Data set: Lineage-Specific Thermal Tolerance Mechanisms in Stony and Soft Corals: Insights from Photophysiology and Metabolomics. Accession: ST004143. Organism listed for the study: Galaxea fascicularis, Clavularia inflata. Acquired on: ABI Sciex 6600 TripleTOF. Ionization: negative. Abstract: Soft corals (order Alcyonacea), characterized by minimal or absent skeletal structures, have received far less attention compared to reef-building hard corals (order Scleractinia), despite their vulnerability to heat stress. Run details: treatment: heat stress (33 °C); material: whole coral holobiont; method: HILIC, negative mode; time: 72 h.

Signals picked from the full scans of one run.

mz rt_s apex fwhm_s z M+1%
99.925 1 1.5e4 23 - -
117.928 1 6.8e3 23 - -
96.960 3 6.6e3 1 - -
96.960 5 3.6e3 2 - -
76.970 8 4.3e4 23 - -
249.974 9 4.6e4 23 - -
154.946 9 1.1e4 23 - -
289.086 14 9.2e3 2 - -
157.123 18 1.7e4 23 - -
409.105 18 1.0e4 3 - -
373.971 21 2.4e4 3 - -
391.951 21 2.0e4 3 2 27
408.931 21 1.9e4 3 - -
413.891 21 1.8e4 3 - -
437.960 21 1.7e4 3 - -
414.890 21 1.7e4 3 - -
409.928 21 1.7e4 3 - -
435.962 21 1.4e4 3 - -
419.981 21 1.2e4 3 - -
407.931 21 1.1e4 3 - -
415.889 21 1.1e4 3 - -
114.935 21 1.1e4 23 - -
372.973 21 9.3e3 3 - -
420.979 21 9.0e3 3 - -
404.000 21 7.0e3 3 - -
589.125 21 6.2e3 3 - -
337.981 21 5.6e3 3 - -
284.067 22 4.1e4 3 2 21
271.088 22 3.0e4 3 - -
374.970 22 2.7e4 3 - -
436.961 22 2.1e4 3 - -
390.951 22 1.8e4 3 - -
392.948 22 1.5e4 3 - -
403.001 22 1.1e4 3 - -
402.002 22 1.1e4 3 - -
254.108 22 1.0e4 3 - -
410.928 22 8.4e3 3 - -
389.952 22 5.5e3 3 - -
375.472 22 5.4e3 3 - -
374.473 22 5.2e3 3 - -
